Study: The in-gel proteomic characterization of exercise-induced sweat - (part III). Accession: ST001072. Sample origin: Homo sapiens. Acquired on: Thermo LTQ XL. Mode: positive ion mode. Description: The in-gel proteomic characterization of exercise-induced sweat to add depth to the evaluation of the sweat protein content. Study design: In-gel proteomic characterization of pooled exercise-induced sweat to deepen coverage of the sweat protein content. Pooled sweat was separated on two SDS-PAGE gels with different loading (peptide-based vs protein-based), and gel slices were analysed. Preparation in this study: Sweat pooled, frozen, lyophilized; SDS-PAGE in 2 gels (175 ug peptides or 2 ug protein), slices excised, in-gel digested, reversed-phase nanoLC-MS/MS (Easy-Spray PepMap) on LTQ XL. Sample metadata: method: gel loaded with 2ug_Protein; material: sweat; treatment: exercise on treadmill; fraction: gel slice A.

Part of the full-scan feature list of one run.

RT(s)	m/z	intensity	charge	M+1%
2642	999.464	2.3e4	-	-
2642	932.949	1.4e4	-	-
2642	1452.709	1.4e4	-	-
2642	901.064	1.0e4	-	-
2642	360.027	8.7e3	-	-
2642	910.669	6.8e3	-	-
2651	938.486	4.5e4	-	-
2651	1216.275	2.6e4	-	-
2651	797.844	2.2e4	-	-
2651	1220.782	1.7e4	-	-
2651	1147.595	1.5e4	-	-
2651	765.949	1.2e4	-	-
2651	1132.079	7.7e3	-	-
2659	1114.834	3.3e4	-	-
2659	869.459	3.2e4	-	-
2659	1128.081	2.7e4	-	-
2659	797.559	2.5e4	-	-
2659	1115.335	2.0e4	-	-
2659	1147.343	2.0e4	-	-
2659	1040.058	1.8e4	-	-
2659	1039.807	1.4e4	-	-
2659	357.066	1.4e4	-	-
2668	903.064	2.9e4	-	-
2668	907.668	2.6e4	-	-
2668	994.863	2.4e4	-	-
2668	1131.579	2.0e4	-	-
2668	1172.595	1.4e4	-	-
2676	826.413	4.6e4	-	-
2676	1074.913	2.5e4	-	-
2676	797.986	1.1e4	-	-
2685	1298.629	3.4e4	-	-
2685	1298.878	2.5e4	-	-
2685	920.811	2.2e4	-	-
2685	820.898	1.6e4	-	-
2685	1299.382	1.6e4	-	-
2685	1012.854	1.6e4	-	-
2691	795.560	4.6e4	-	-
2691	931.317	4.6e4	-	-
2691	1066.788	4.5e4	-	-
2691	921.813	4.1e4	3	138
